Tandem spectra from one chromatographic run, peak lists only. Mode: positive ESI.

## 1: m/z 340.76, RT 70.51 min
peaks = {276.7278: 100, 331.2542: 67, 210.1490: 30, 277.2295: 27, 227.1756: 20, 331.7558: 20, 228.1595: 6, 322.0347: 5, 267.7227: 4, 211.1523: 3, 322.2491: 2, 209.1649: 2, 268.2241: 1, 182.1539: 1, 326.2799: 1}

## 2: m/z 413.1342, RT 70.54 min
peaks = {404.7846: 100, 395.0665: 100, 404.2826: 52, 396.0670: 31, 396.1273: 26, 395.7796: 23, 405.2865: 15, 386.0669: 12, 306.0764: 10, 175.0026: 8, 341.2530: 7, 396.2811: 7, 395.2765: 6, 378.1173: 5, 385.0543: 4, 341.0914: 4, 340.7499: 4, 385.0838: 3}

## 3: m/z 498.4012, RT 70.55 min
peaks = {481.3382: 100, 481.3031: 36, 481.1035: 29, 482.3430: 24, 337.2123: 23, 391.7436: 17, 355.2232: 16, 480.9856: 16, 354.2383: 16, 382.2328: 15, 482.0622: 13, 255.1703: 12, 482.2847: 9, 476.8473: 8, 455.0290: 8, 482.1071: 8, 471.0440: 6, 272.1967: 5}

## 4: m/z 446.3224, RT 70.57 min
peaks = {347.8493: 100, 428.0406: 95, 429.0496: 74, 383.0874: 25, 430.0897: 15, 402.0798: 13, 429.0025: 12, 383.2067: 11, 383.2429: 10, 437.8203: 10, 418.0566: 10, 417.9369: 9, 340.0444: 9, 401.1590: 8, 365.8598: 7, 400.0446: 6, 399.9282: 6, 401.0698: 6}

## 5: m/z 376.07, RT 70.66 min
peaks = {341.0292: 100, 359.0398: 60, 323.0183: 16, 347.0663: 6, 357.2288: 4, 294.9840: 2, 296.9817: 2, 376.0721: 2, 249.1849: 1, 348.0744: 1, 304.0605: 1, 358.2370: 1, 348.0502: 1}

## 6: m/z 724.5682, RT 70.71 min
peaks = {524.1199: 100, 523.1166: 46, 670.0635: 32, 506.1078: 30, 350.0685: 16, 707.5138: 15, 505.1058: 14, 706.1553: 14, 679.4155: 10, 661.1114: 9, 679.1234: 8, 671.0620: 8, 710.8517: 8, 337.2077: 7, 680.4776: 7, 679.0472: 7, 706.5378: 6, 706.2048: 6}

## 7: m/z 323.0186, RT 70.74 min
peaks = {323.0186: 100, 295.0237: 23, 251.0339: 18, 305.0276: 12, 223.0389: 2}

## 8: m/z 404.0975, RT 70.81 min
peaks = {371.2446: 100, 395.2776: 30, 372.2471: 26, 359.0596: 16, 386.0685: 13, 370.2431: 11, 339.2184: 11, 385.2602: 5, 394.7878: 5, 331.7451: 5, 369.2393: 4, 385.0808: 4, 338.2156: 4, 340.2211: 3, 337.2101: 2, 263.9533: 2, 251.9326: 2, 385.8581: 2}

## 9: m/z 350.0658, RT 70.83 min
peaks = {322.0345: 100, 350.0659: 54, 304.0241: 13, 340.0452: 2, 307.0237: 1}

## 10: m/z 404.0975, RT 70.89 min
peaks = {387.3006: 100, 395.2776: 28, 395.7793: 22, 372.2473: 9, 387.0974: 8, 331.7460: 4, 378.0390: 3, 363.9678: 3, 396.2834: 3, 387.2630: 3, 381.9778: 3, 373.2503: 3, 347.7414: 2, 387.0740: 2, 333.0088: 2, 371.2445: 2, 387.1371: 2, 359.9052: 2}

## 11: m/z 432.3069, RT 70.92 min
peaks = {387.0906: 100, 414.0791: 94, 386.0871: 15, 396.0503: 11, 415.0631: 5, 388.0810: 5, 418.0869: 2, 397.0551: 2, 387.1816: 2, 414.2295: 1, 414.0174: 1, 320.9214: 1, 285.8000: 1, 249.1111: 1, 299.9324: 1}

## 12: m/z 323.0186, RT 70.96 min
peaks = {323.0184: 100, 304.0238: 75, 305.0273: 12, 295.0235: 11, 251.0337: 8, 175.0021: 1}

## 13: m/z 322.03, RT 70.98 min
peaks = {304.0241: 100, 322.0348: 20, 303.0403: 4}

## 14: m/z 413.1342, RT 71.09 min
peaks = {395.0664: 100, 404.7845: 63, 404.2824: 26, 396.0677: 22, 395.7797: 15, 396.1277: 14, 386.0667: 7, 175.0026: 6, 341.2525: 5, 405.2861: 5, 306.0761: 5, 395.2770: 5, 385.0822: 5, 369.0638: 4, 323.0814: 4, 341.0926: 4, 385.0542: 4, 340.7495: 3}

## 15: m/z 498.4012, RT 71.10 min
peaks = {481.3381: 100, 481.1030: 35, 481.3023: 31, 482.3427: 30, 337.2121: 29, 391.7433: 26, 355.2230: 21, 482.0613: 15, 480.9848: 14, 354.2369: 13, 382.2338: 12, 482.2866: 10, 392.2458: 10, 159.0915: 9, 255.1701: 9, 455.0284: 7, 476.8478: 7, 482.1070: 6}

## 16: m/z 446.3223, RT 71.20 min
peaks = {347.8495: 100, 428.0403: 64, 383.0875: 31, 401.1589: 30, 429.0508: 25, 429.0685: 25, 429.0019: 17, 437.8221: 11, 401.7680: 10, 365.8613: 9, 417.9387: 9, 414.0779: 8, 340.0460: 8, 430.0916: 8, 347.9836: 7, 428.0930: 7, 437.3327: 7, 402.0809: 6}

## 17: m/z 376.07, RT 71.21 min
peaks = {341.0292: 100, 359.0398: 63, 323.0184: 15, 347.0663: 7, 357.2292: 4, 294.9841: 3, 296.9818: 3, 304.0603: 3, 376.0703: 2, 329.0554: 1, 347.8689: 1, 332.0545: 1, 209.1171: 1, 348.0728: 1, 348.0650: 1}

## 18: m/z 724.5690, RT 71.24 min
peaks = {524.1193: 100, 523.1160: 59, 670.0658: 32, 506.1090: 31, 696.1297: 14, 671.0731: 12, 680.4809: 11, 505.1063: 11, 661.1131: 10, 706.1536: 10, 707.5029: 9, 715.1599: 7, 683.2211: 7, 720.0049: 6, 350.0651: 6, 384.1643: 6, 657.7553: 6, 503.4882: 6}

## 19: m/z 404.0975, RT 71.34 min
peaks = {371.2444: 100, 395.2777: 33, 372.2467: 26, 359.0588: 24, 386.0661: 12, 370.2416: 12, 339.2181: 11, 385.0814: 8, 331.7453: 7, 340.2204: 6, 337.2123: 5, 385.2603: 5, 369.2366: 4, 338.2164: 3, 394.7856: 2, 111.9014: 2, 228.1787: 2, 310.3715: 2}

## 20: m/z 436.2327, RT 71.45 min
peaks = {336.2281: 100, 226.1914: 45, 417.3225: 37, 209.1650: 18, 210.1490: 14, 335.2443: 6, 228.1594: 4, 337.2315: 3, 309.2537: 3, 182.1539: 2, 326.2804: 2, 308.2699: 2, 418.3255: 1, 318.2174: 1}

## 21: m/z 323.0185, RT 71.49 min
peaks = {323.0185: 100, 304.0240: 85, 305.0275: 14, 295.0236: 10, 251.0338: 8, 175.0021: 1}

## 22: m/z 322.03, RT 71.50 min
peaks = {304.0242: 100, 322.0348: 23, 303.0402: 5}

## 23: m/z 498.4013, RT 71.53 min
peaks = {481.3407: 100, 453.3453: 96, 480.1290: 42, 481.1057: 35, 470.0432: 35, 354.2399: 22, 480.3546: 20, 391.7454: 16, 476.3479: 12, 480.0778: 12, 480.9866: 10, 337.2169: 8, 371.3015: 8, 244.2033: 8, 478.0942: 7, 381.8357: 6, 419.0406: 6, 487.8063: 6}

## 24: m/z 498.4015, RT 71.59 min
peaks = {481.3401: 100, 481.1057: 49, 337.2133: 36, 481.3053: 30, 482.3441: 28, 382.2350: 22, 355.2242: 20, 391.7447: 18, 480.9868: 18, 255.1714: 17, 354.2404: 16, 482.0630: 14, 482.1066: 11, 392.2472: 9, 455.0301: 9, 372.2509: 8, 476.8515: 8, 371.2657: 8}

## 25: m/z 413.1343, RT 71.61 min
peaks = {395.0664: 100, 404.7847: 96, 404.2823: 42, 396.0681: 32, 396.1274: 27, 395.7794: 20, 405.2864: 10, 386.0673: 10, 306.0762: 8, 341.2524: 7, 175.0027: 5, 395.2778: 5, 396.2814: 5, 385.0823: 4, 341.0929: 4, 347.7388: 4, 378.1161: 4, 323.0819: 3}

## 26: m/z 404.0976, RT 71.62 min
peaks = {395.2775: 100, 395.7798: 68, 372.2474: 37, 387.0972: 27, 387.0701: 18, 387.3008: 15, 373.2498: 15, 396.2855: 14, 331.7462: 14, 378.0388: 14, 332.2476: 12, 363.9661: 12, 360.0577: 12, 370.2427: 9, 381.9767: 9, 360.0769: 8, 396.2624: 8, 387.1337: 8}

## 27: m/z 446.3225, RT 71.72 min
peaks = {347.8494: 100, 428.0402: 46, 383.0878: 37, 429.0522: 22, 429.0613: 21, 429.0043: 15, 417.9380: 13, 340.0460: 12, 437.8230: 11, 402.0793: 11, 365.8607: 9, 401.7705: 8, 383.2065: 7, 347.9805: 7, 430.0898: 6, 401.1715: 6, 428.2593: 5, 383.2444: 5}

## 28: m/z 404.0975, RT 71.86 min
peaks = {371.2445: 100, 359.0592: 35, 372.2469: 32, 395.2764: 22, 386.0656: 17, 339.2192: 15, 370.2430: 13, 331.7455: 8, 385.0805: 5, 358.0546: 5, 338.2158: 5, 227.0615: 4, 246.1869: 4, 300.7398: 4, 147.9716: 4, 144.1832: 3, 193.0850: 3, 178.9455: 3}

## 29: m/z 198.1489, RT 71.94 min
peaks = {170.1540: 100, 180.1384: 40, 152.1435: 23, 88.1120: 10, 85.0648: 7, 198.1489: 5, 110.0601: 4, 169.9301: 3, 154.1592: 2}

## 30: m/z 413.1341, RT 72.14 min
peaks = {404.7845: 100, 395.0664: 88, 404.2820: 42, 396.0683: 41, 396.1271: 35, 405.2859: 23, 395.7794: 20, 386.0669: 13, 396.2828: 10, 306.0761: 9, 395.2770: 8, 341.2517: 7, 175.0024: 6, 378.1176: 6, 369.0780: 5, 340.7499: 5, 337.2102: 4, 332.2475: 4}

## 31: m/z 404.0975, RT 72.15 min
peaks = {395.2777: 100, 395.7793: 88, 372.2467: 49, 387.0973: 25, 373.2502: 24, 378.0406: 20, 396.2846: 19, 387.1315: 15, 387.3004: 15, 360.0582: 13, 210.1485: 12, 387.0706: 12, 331.7455: 11, 370.2425: 10, 332.2457: 10, 387.2620: 10, 363.9678: 9, 337.2116: 8}

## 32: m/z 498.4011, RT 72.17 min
peaks = {481.3384: 100, 481.1026: 33, 337.2122: 30, 481.3031: 29, 482.3437: 24, 355.2230: 22, 391.7442: 16, 354.2393: 14, 255.1699: 13, 382.2329: 12, 482.2854: 12, 482.0618: 12, 392.2463: 10, 480.9863: 9, 455.0290: 9, 482.3166: 8, 216.1231: 7, 371.2652: 6}

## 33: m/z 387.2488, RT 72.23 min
peaks = {369.2381: 100, 337.2121: 42, 355.2228: 32, 369.0802: 7, 387.2487: 7, 227.1755: 4, 228.1595: 3, 242.1751: 3, 210.1490: 3, 351.0693: 2, 259.2017: 2}

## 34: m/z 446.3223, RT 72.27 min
peaks = {347.8494: 100, 428.0401: 60, 429.0696: 44, 383.0874: 41, 429.0540: 37, 429.0028: 19, 417.9379: 16, 365.8593: 10, 418.0553: 9, 402.0803: 8, 383.2046: 8, 401.0689: 8, 428.1024: 7, 347.9799: 6, 383.2411: 5, 152.1022: 5, 127.8442: 5, 384.9898: 5}

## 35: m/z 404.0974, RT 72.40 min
peaks = {371.2444: 100, 372.2471: 27, 395.2775: 23, 359.0590: 21, 339.2187: 13, 370.2417: 12, 386.0682: 9, 369.2392: 6, 331.7446: 5, 340.2212: 4, 385.2608: 4, 385.0809: 4, 337.2114: 4, 394.7824: 2, 338.2152: 2, 378.8443: 2, 334.6632: 2, 239.2400: 2}

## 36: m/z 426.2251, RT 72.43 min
peaks = {398.0663: 100, 141.0911: 82, 177.0678: 76, 175.0028: 38, 397.0813: 34, 408.2722: 29, 408.2941: 28, 380.0565: 24, 215.1282: 23, 219.0776: 22, 233.0936: 22, 149.0363: 21, 417.7888: 21, 175.0521: 18, 251.1053: 18, 167.0466: 17, 163.0523: 16, 159.1015: 15}

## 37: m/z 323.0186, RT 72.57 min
peaks = {323.0188: 100, 304.0242: 97, 305.0276: 13, 295.0239: 9, 251.0340: 7, 175.0023: 1, 304.0451: 1}

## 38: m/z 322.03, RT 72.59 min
peaks = {304.0242: 100, 303.0403: 6, 175.0025: 1}

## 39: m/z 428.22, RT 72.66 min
peaks = {400.0452: 100, 410.3012: 70, 372.0502: 14, 323.1966: 12, 141.0910: 10, 399.0602: 9, 341.2064: 9, 179.0646: 7, 399.0977: 7, 297.2172: 5, 411.0609: 4, 198.1490: 4, 235.0907: 3, 231.1704: 3, 215.1279: 3, 314.2799: 3, 253.1013: 3, 384.0497: 2}

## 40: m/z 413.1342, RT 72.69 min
peaks = {395.0665: 100, 404.7847: 87, 396.0685: 39, 404.2823: 34, 396.1275: 33, 395.7793: 17, 405.2865: 13, 386.0667: 11, 306.0762: 9, 341.2525: 8, 175.0028: 7, 396.2817: 5, 378.1166: 5, 395.2765: 5, 332.2476: 4, 385.0807: 4, 341.0913: 4, 340.7498: 3}

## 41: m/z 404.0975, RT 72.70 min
peaks = {395.2776: 100, 395.7793: 88, 372.2471: 42, 387.0974: 29, 396.2832: 22, 332.2467: 16, 373.2490: 15, 396.2616: 11, 387.0741: 10, 323.9292: 10, 387.3025: 9, 363.9673: 9, 378.0394: 9, 337.2125: 9, 347.7401: 9, 360.0757: 8, 371.2441: 8, 381.9762: 8}

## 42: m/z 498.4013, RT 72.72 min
peaks = {481.3387: 100, 481.1032: 42, 481.3025: 33, 337.2127: 25, 391.7437: 23, 482.3429: 23, 354.2383: 20, 355.2237: 19, 392.2446: 14, 482.0601: 13, 482.2867: 13, 455.0308: 13, 480.9844: 13, 482.0307: 11, 482.1062: 11, 382.2342: 10, 476.8463: 10, 454.3096: 9}

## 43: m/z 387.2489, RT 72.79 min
peaks = {369.2382: 100, 337.2122: 42, 355.2229: 33, 369.0802: 7, 227.1756: 4, 387.2488: 4, 242.1751: 3, 228.1595: 3, 210.1490: 3, 259.2017: 2, 351.0694: 2}

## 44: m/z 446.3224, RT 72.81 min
peaks = {347.8493: 100, 428.0405: 99, 383.0876: 63, 429.0498: 55, 429.0031: 30, 340.0455: 23, 383.2431: 17, 417.9389: 16, 437.8210: 15, 428.0959: 15, 365.8606: 14, 414.0807: 11, 401.0687: 11, 402.0815: 11, 383.2054: 9, 401.7714: 9, 400.0456: 9, 383.2825: 8}

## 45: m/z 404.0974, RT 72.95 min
peaks = {371.2445: 100, 372.2469: 28, 359.0594: 24, 395.2782: 21, 339.2186: 15, 370.2421: 9, 369.2385: 8, 386.0675: 5, 385.0819: 4, 331.7455: 4, 385.2617: 4, 337.2090: 3, 338.2151: 3, 340.2217: 3, 358.0539: 3, 394.7832: 2, 349.7191: 2, 357.4350: 2}

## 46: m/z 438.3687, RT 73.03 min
peaks = {393.3112: 100, 338.2343: 20, 412.0817: 15, 393.1938: 10, 337.2315: 10, 419.3289: 9, 227.1950: 6, 226.1916: 4, 307.2013: 4, 411.0617: 3, 420.2860: 3, 339.2373: 3, 355.2245: 3, 210.1489: 3, 411.0985: 3, 210.1679: 3, 421.0464: 2, 228.1985: 2}

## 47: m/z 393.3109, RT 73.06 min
peaks = {376.3040: 100, 375.3008: 12, 358.2936: 3, 393.3111: 2}

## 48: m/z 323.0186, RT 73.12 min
peaks = {304.0241: 100, 323.0186: 95, 305.0275: 12, 295.0238: 7, 251.0339: 6, 175.0022: 1}

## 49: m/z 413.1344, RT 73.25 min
peaks = {404.7846: 100, 395.0664: 73, 396.0692: 40, 396.1276: 33, 404.2821: 28, 405.2860: 21, 395.7794: 18, 306.0763: 7, 341.2522: 6, 395.2776: 6, 396.2816: 6, 386.0681: 5, 378.1166: 5, 175.0027: 4, 340.7514: 4, 341.0928: 3, 369.0816: 3, 385.0822: 3}

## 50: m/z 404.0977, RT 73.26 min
peaks = {395.2776: 100, 395.7794: 71, 372.2474: 43, 387.0966: 19, 396.2840: 15, 360.0574: 14, 378.0414: 14, 373.2490: 13, 331.7457: 11, 332.2511: 11, 334.0479: 10, 371.2434: 9, 373.0617: 7, 363.9667: 7, 377.0914: 7, 377.0571: 7, 337.2025: 6, 271.8346: 6}

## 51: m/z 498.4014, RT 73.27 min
peaks = {481.3385: 100, 454.1478: 51, 481.1034: 50, 337.2121: 38, 481.3027: 37, 355.2229: 26, 482.0623: 24, 480.9841: 21, 482.3408: 19, 391.7435: 18, 382.2323: 17, 476.8481: 15, 255.1708: 15, 354.2387: 14, 371.2648: 13, 482.1129: 12, 471.3504: 12, 272.1973: 12}

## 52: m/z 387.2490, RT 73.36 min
peaks = {369.2382: 100, 337.2122: 41, 355.2229: 31, 369.0802: 6, 227.1756: 4, 387.2488: 4, 228.1595: 3, 242.1751: 3, 210.1490: 3, 259.2018: 2, 351.0692: 1}

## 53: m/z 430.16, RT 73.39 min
peaks = {385.1032: 100, 412.0452: 30, 402.0612: 29, 386.2652: 28, 413.0514: 9, 368.0767: 9, 369.2386: 8, 311.2937: 7, 384.0509: 6, 403.0631: 5, 322.0336: 5, 413.0743: 5, 216.1236: 4, 411.3047: 4, 255.1711: 4, 279.0287: 3, 367.2114: 3, 370.2429: 3}

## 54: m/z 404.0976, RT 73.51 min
peaks = {371.2460: 100, 359.0611: 49, 372.2486: 29, 395.2799: 15, 386.0683: 11, 339.2201: 10, 370.2433: 9, 386.1023: 7, 340.2219: 7, 350.0560: 6, 317.2353: 5, 178.9332: 5, 178.1709: 5, 177.9254: 5, 366.4519: 5, 273.0483: 5, 250.2376: 5, 108.1108: 4}

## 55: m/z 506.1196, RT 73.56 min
peaks = {412.0449: 100, 487.0925: 63, 413.0492: 44, 488.9720: 39, 488.0949: 35, 384.0501: 19, 461.0630: 16, 368.0768: 13, 489.0726: 10, 398.0650: 9, 461.1374: 7, 489.0358: 6, 211.9834: 6, 414.8226: 6, 272.2645: 5, 457.8942: 5, 212.0017: 5, 448.1704: 5}

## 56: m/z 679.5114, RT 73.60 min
peaks = {679.5159: 100, 661.5062: 83, 662.5096: 33, 435.3363: 18, 452.3630: 8, 336.2305: 6, 562.4001: 5, 643.4956: 5, 453.3465: 4, 436.3202: 4, 326.2826: 4, 209.1664: 3, 569.4791: 3, 663.5143: 2, 552.4520: 2, 337.2146: 2, 226.1930: 2, 210.1504: 1}

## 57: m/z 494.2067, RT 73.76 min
peaks = {449.1510: 100, 449.1000: 14, 393.0881: 11, 449.1862: 8, 466.1064: 3, 413.0749: 3, 412.0710: 3, 157.1870: 1, 382.8263: 1, 398.2675: 1, 456.5425: 1, 336.2178: 1, 429.3553: 1, 416.3363: 1, 180.9591: 1, 418.7235: 1, 420.4304: 1, 138.1059: 1}

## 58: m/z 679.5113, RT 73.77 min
peaks = {679.5156: 100, 661.5059: 75, 662.5095: 20, 435.3361: 13, 452.3628: 7, 336.2304: 5, 562.4000: 5, 643.4952: 5, 436.3199: 4, 453.3465: 3, 326.2824: 3, 209.1664: 3, 569.4787: 2, 552.4519: 2, 337.2145: 1, 210.1504: 1, 226.1929: 1, 561.4160: 1}

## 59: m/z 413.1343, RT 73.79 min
peaks = {396.0693: 100, 404.7841: 62, 395.0659: 60, 369.0798: 52, 396.1273: 38, 404.2820: 22, 405.2862: 17, 395.7793: 12, 397.0715: 9, 396.2833: 8, 368.0759: 8, 306.0754: 7, 395.2774: 6, 378.1155: 5, 341.2524: 3, 386.0826: 3, 323.0557: 3, 146.8133: 3}

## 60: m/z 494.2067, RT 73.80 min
peaks = {477.1082: 100, 468.0349: 85, 450.1523: 25, 477.0724: 23, 450.0240: 23, 450.0819: 18, 467.0499: 16, 459.0981: 7, 477.3312: 7, 449.0413: 6, 453.3419: 4, 467.0848: 4, 179.0179: 3, 425.0247: 3, 394.8467: 3, 266.1816: 3, 344.9385: 3, 490.5588: 3}

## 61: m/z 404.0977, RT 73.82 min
peaks = {387.0971: 100, 372.2475: 61, 395.7788: 55, 387.2650: 42, 360.0572: 37, 373.2493: 32, 378.0416: 29, 387.0719: 29, 159.0074: 29, 222.7959: 27, 331.7480: 27, 315.3183: 27, 226.8115: 25, 347.7134: 25, 111.1528: 24, 340.0516: 24, 114.9622: 23, 383.6758: 23}

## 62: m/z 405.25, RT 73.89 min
peaks = {395.7783: 100, 387.0972: 70, 387.2640: 50, 396.2819: 47, 373.2494: 38, 360.0594: 33, 192.1758: 27, 320.1599: 25, 321.0787: 24, 378.0366: 24, 254.3028: 23, 108.9489: 23, 184.0894: 23, 246.0963: 23, 160.1947: 22, 341.7588: 22, 316.8135: 21, 138.1318: 21}

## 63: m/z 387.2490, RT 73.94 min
peaks = {369.2382: 100, 337.2122: 33, 355.2229: 31, 227.1755: 3, 369.0800: 3, 228.1594: 2, 242.1751: 2, 259.2017: 1, 210.1490: 1}

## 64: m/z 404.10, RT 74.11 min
peaks = {388.1154: 100, 371.2445: 72, 373.0919: 41, 372.2470: 34, 389.1190: 31, 395.2772: 14, 374.0954: 13, 359.0592: 9, 339.2195: 7, 386.0797: 7, 370.2422: 6, 386.1021: 5, 342.1085: 5, 340.2205: 4, 331.7450: 4, 322.7801: 4, 369.2379: 3, 385.0837: 3}

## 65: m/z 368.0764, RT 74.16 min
peaks = {351.0693: 100, 350.0661: 82, 337.2122: 14, 368.0777: 2, 323.0381: 2, 322.0346: 2, 324.3263: 1, 210.1487: 1}

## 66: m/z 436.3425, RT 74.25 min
peaks = {336.2283: 100, 337.2317: 71, 226.1915: 52, 418.3260: 31, 417.3224: 26, 209.1650: 21, 436.3366: 20, 227.1950: 19, 210.1490: 18, 210.1683: 8, 211.1523: 7, 228.1595: 5, 335.2448: 4, 326.2805: 4, 309.2540: 3, 325.2960: 2, 229.1630: 2, 182.1540: 2}

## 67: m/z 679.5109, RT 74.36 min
peaks = {679.5154: 100, 661.5057: 71, 662.5093: 20, 435.3360: 13, 452.3626: 7, 336.2303: 5, 562.3997: 4, 643.4950: 4, 436.3199: 4, 326.2824: 3, 453.3464: 3, 209.1663: 3, 569.4785: 2, 337.2145: 1, 552.4515: 1, 210.1503: 1, 226.1929: 1, 471.3568: 1}

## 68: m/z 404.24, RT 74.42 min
peaks = {372.2469: 100, 395.2778: 65, 359.0594: 38, 371.2443: 35, 386.0666: 25, 370.2437: 12, 340.2204: 12, 395.7776: 10, 341.2296: 9, 331.7471: 8, 358.2891: 7, 295.2804: 7, 262.3130: 6, 233.8792: 6, 140.9037: 6, 377.6633: 6, 177.9343: 6, 363.6577: 5}

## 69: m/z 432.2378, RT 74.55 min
peaks = {388.1837: 100, 387.1802: 12, 370.1731: 4, 282.1054: 3, 281.1022: 3, 268.1261: 3, 415.0809: 2, 267.1223: 2, 419.0898: 1, 105.0679: 1}

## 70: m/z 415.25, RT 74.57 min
peaks = {275.0891: 100, 229.2163: 22, 257.0786: 21, 169.0261: 14, 231.0629: 10, 213.0523: 9, 177.1122: 7, 124.9999: 5, 133.0860: 3, 187.0367: 3, 396.0698: 3, 283.1667: 2, 371.2194: 2, 397.2349: 1, 273.2422: 1, 327.1931: 1}

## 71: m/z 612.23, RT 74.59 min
peaks = {594.9745: 100, 327.0935: 77, 567.2106: 77, 233.0935: 62, 243.0361: 48, 593.9268: 46, 235.0911: 40, 581.9233: 34, 568.4403: 34, 584.8741: 31, 594.4012: 30, 567.0995: 28, 567.4464: 27, 313.0772: 27, 271.0662: 26, 531.0063: 22, 599.9995: 22, 325.0956: 21}

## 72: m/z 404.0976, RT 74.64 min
peaks = {371.2445: 100, 372.2475: 36, 395.2781: 18, 370.2424: 13, 359.0592: 12, 339.2193: 9, 386.0844: 6, 369.2372: 5, 388.1138: 5, 331.7467: 4, 385.2605: 4, 394.7880: 4, 205.9405: 3, 348.0527: 3, 358.0561: 3, 391.8253: 3, 385.9568: 3, 197.8105: 3}

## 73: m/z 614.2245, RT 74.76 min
peaks = {595.4069: 100, 596.4100: 50, 581.3914: 22, 369.2387: 16, 337.2122: 14, 355.2230: 10, 582.3949: 9, 551.1584: 7, 563.3803: 6, 596.1158: 6, 453.3443: 5, 454.3268: 5, 569.1686: 5, 564.3848: 5, 368.0772: 4, 370.2419: 4, 338.2154: 4, 596.9733: 4}

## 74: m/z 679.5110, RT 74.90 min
peaks = {679.5156: 100, 661.5059: 68, 662.5095: 18, 435.3361: 12, 452.3628: 6, 336.2304: 5, 562.3999: 4, 643.4953: 4, 436.3200: 4, 453.3465: 3, 326.2825: 3, 209.1664: 2, 569.4788: 2, 552.4522: 1, 337.2146: 1, 226.1929: 1, 210.1503: 1, 663.5142: 1}

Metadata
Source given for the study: environmental samples
MS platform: LTQ Orbitrap Velos Pro
Preparation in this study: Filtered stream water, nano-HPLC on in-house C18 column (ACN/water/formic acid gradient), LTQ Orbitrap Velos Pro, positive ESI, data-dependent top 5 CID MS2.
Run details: time: day 14; health: hydraulic fracturing unimpacted; treatment: DBNPA biocide; material: stream water; setting: East Elk stream; microcosm type: abiotic
Study: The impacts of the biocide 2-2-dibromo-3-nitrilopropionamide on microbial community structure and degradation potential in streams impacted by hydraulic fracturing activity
